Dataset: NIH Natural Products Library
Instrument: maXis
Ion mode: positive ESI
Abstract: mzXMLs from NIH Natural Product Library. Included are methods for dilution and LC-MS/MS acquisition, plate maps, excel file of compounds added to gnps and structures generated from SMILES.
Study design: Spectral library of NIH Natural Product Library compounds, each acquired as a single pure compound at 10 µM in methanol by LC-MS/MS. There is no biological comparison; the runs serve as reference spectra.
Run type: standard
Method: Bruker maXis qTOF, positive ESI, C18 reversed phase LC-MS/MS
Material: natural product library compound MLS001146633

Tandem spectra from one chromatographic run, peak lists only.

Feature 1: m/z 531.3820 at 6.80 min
{"masses": [531.3890, 493.3905, 488.2345, 486.1976, 485.2633, 483.3755, 482.4046, 456.0057, 451.3341, 404.1869, 403.1832, 387.2739, 385.1813, 381.1064, 371.2400, 349.1826, 342.2625, 327.8800, 294.2124, 281.8270, 281.7401, 254.2087, 244.8901, 235.0065, 223.0762, 217.9841, 165.1028, 161.0310, 159.0146, 158.9669, 145.0570, 144.0496, 143.0159, 127.9261, 122.9951, 105.0016], "heights": [999, 32, 31, 32, 54, 31, 32, 31, 36, 31, 34, 41, 33, 44, 34, 43, 36, 40, 37, 43, 35, 66, 36, 44, 33, 38, 32, 37, 46, 32, 35, 38, 140, 35, 41, 37]}

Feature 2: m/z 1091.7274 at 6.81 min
{"masses": [901.6782, 705.7524, 657.8604, 581.3328, 580.3262, 579.3350, 579.2744, 579.1164, 578.3409, 578.0775, 577.3375, 575.7112, 543.0234, 537.3961, 530.6146, 490.2523, 434.8120, 428.9305, 412.1800, 411.1381, 410.1405, 409.1548, 404.0108, 403.8828, 400.2114, 371.1671, 308.8722, 306.8955, 296.9121, 252.9188, 247.9958, 243.9411, 242.9565, 241.9680, 240.9618, 186.9676], "heights": [63, 81, 58, 171, 58, 384, 72, 63, 211, 77, 999, 60, 65, 60, 84, 69, 69, 58, 94, 165, 57, 101, 58, 60, 65, 72, 62, 72, 94, 63, 58, 65, 70, 101, 72, 110]}

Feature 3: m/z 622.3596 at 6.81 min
{"masses": [620.7983, 620.4643, 620.3942, 619.4341, 581.3199, 580.3190, 579.3243, 578.3511, 539.3564, 539.1577, 538.4048, 537.4011, 535.0571, 506.1152, 453.1287, 411.1590, 404.1269, 392.8044, 385.1618, 371.1748, 322.2785, 322.0963, 310.3185, 297.3203, 263.0909, 242.9574, 240.9613, 227.1257, 224.9473, 196.9434, 182.9365, 180.9239, 174.9927, 170.9357, 168.9537, 129.9851], "heights": [385, 385, 302, 656, 396, 406, 999, 531, 323, 354, 687, 583, 333, 343, 458, 416, 416, 302, 343, 396, 312, 489, 302, 375, 343, 916, 437, 354, 697, 312, 437, 343, 541, 416, 427, 302]}

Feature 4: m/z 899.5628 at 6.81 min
{"masses": [898.0385, 896.5816, 886.5385, 842.9918, 760.4061, 729.3374, 541.3875, 539.3893, 538.9728, 538.3953, 537.3911, 531.3851, 446.8002, 436.8354, 388.3087, 387.3210, 387.1785, 387.1408, 386.1863, 385.1770, 385.1227, 383.1879, 381.1880, 370.2130, 359.8852, 359.1154, 357.1380, 339.9394, 331.1677, 289.0598, 258.1109, 256.9674, 235.0035, 175.9606, 163.8673, 135.0043], "heights": [220, 141, 174, 150, 230, 197, 211, 253, 155, 399, 891, 160, 235, 122, 141, 202, 239, 127, 136, 999, 169, 131, 127, 160, 164, 211, 216, 141, 164, 131, 141, 249, 169, 188, 155, 174]}

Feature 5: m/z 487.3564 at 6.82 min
{"masses": [487.3607, 485.4029, 484.0620, 483.2216, 474.9968, 469.4565, 447.4182, 443.9811, 440.4236, 406.8916, 403.2025, 367.2200, 365.1519, 361.1770, 355.8484, 351.6970, 348.3272, 324.7444, 275.9337, 262.2647, 252.9501, 243.8350, 216.9301, 211.0867, 198.1852, 183.8804, 183.0663, 165.0591, 123.0633], "heights": [999, 38, 31, 32, 45, 25, 46, 61, 58, 48, 87, 49, 54, 49, 48, 31, 38, 37, 31, 65, 44, 37, 37, 30, 46, 44, 63, 62, 34]}

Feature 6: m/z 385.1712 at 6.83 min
{"masses": [353.2701, 281.0953, 276.1255, 275.1111, 271.1115, 259.1091, 258.1264, 257.1043, 255.1739, 243.0711, 242.0915, 225.0335, 212.2449, 184.9724, 159.9695, 133.9931], "heights": [362, 79, 315, 330, 252, 417, 393, 999, 79, 299, 268, 205, 126, 307, 378, 205]}

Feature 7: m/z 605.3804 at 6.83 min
{"masses": [605.3872, 603.4476, 603.3934, 603.2863, 589.2413, 579.1442, 541.3357, 539.4113, 538.4592, 538.3949, 537.3978, 522.2071, 519.0328, 503.1680, 495.2281, 494.2212, 493.2217, 490.3617, 477.2135, 476.2207, 476.1894, 465.5706, 463.8329, 415.0458, 387.1754, 385.1534, 372.1334, 324.1565, 320.8682, 317.2208, 305.1403, 213.1012, 206.9948, 204.9154, 184.8912, 160.9300], "heights": [126, 61, 123, 101, 137, 151, 43, 123, 43, 159, 999, 151, 105, 79, 87, 126, 170, 119, 263, 126, 141, 94, 148, 162, 112, 159, 115, 126, 119, 141, 94, 137, 162, 105, 281, 148]}

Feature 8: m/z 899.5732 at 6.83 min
{"masses": [817.4492, 798.1827, 746.4417, 738.1453, 729.9114, 617.3285, 606.2474, 599.3575, 561.0724, 540.4146, 539.3833, 538.4078, 537.3848, 516.3564, 410.8275, 391.2275, 390.2125, 387.8140, 387.1773, 386.3143, 386.1945, 385.1759, 384.8136, 384.2555, 383.2808, 382.1789, 381.3273, 379.1384, 372.1526, 371.1512, 367.0941, 298.3263, 264.9176, 231.1291, 184.9101, 142.9384], "heights": [225, 157, 135, 191, 168, 140, 135, 208, 152, 202, 129, 292, 281, 196, 185, 230, 180, 129, 303, 157, 135, 999, 247, 320, 157, 225, 157, 298, 180, 168, 202, 270, 236, 219, 191, 208]}

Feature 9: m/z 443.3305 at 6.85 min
{"masses": [443.3324, 395.1784, 391.9053, 391.3342, 381.0129, 373.1173, 333.3660, 318.0547, 315.1119, 309.1169, 277.9577, 269.8973, 259.0196, 255.0756, 244.9304, 226.9935, 215.0962, 150.1126, 139.0134, 126.9531, 104.9078], "heights": [999, 31, 28, 56, 107, 44, 52, 49, 27, 49, 27, 62, 62, 43, 65, 28, 70, 65, 89, 52, 47]}

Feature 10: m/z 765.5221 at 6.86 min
{"masses": [765.5262, 733.3737, 730.4177, 727.4033, 693.4653, 679.9573, 679.3752, 662.4162, 645.4582, 606.2234, 589.6429, 589.3047, 540.4382, 539.3931, 538.3955, 537.3999, 537.3566, 489.0717, 469.2241, 442.8039, 441.1219, 440.1609, 437.9132, 414.8637, 411.7764, 407.1048, 371.1631, 336.9295, 332.9519, 287.0632, 267.0862, 250.1819, 249.1598, 220.8939, 183.0988, 144.0185], "heights": [999, 164, 116, 172, 138, 207, 103, 121, 121, 159, 172, 121, 116, 142, 181, 310, 134, 90, 146, 134, 95, 134, 116, 224, 146, 168, 159, 134, 164, 155, 215, 129, 151, 134, 99, 146]}

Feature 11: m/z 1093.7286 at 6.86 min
{"masses": [1090.4185, 1089.8599, 664.0718, 658.0540, 581.3583, 580.3279, 579.6190, 579.3362, 578.3390, 577.5748, 577.3350, 538.4182, 537.4046, 521.1575, 496.2103, 490.8470, 445.8623, 418.7767, 412.0592, 411.1429, 410.1541, 409.1486, 404.1466, 387.1875, 376.8673, 357.0550, 354.8508, 354.8208, 334.7119, 316.3355, 279.9289, 242.9571, 241.1636, 240.9585, 158.9568, 128.8958], "heights": [70, 75, 94, 86, 72, 226, 68, 589, 283, 114, 999, 72, 83, 68, 92, 68, 68, 94, 81, 121, 74, 232, 64, 70, 75, 77, 83, 74, 99, 81, 64, 173, 85, 72, 81, 79]}

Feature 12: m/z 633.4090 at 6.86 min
{"masses": [631.4347, 626.6508, 622.0209, 600.3768, 592.4978, 587.4316, 537.3693, 519.2464, 474.7891, 433.7001, 430.1801, 386.1817, 365.2473, 365.1371, 363.6553, 353.1881, 288.1670, 259.1349, 247.0281, 211.0377, 185.8859, 185.0971, 184.8914, 173.9988, 167.0957, 156.9906, 147.9574], "heights": [508, 543, 368, 508, 631, 526, 701, 631, 508, 631, 491, 613, 543, 298, 999, 894, 666, 543, 964, 911, 894, 718, 894, 806, 508, 718, 718]}
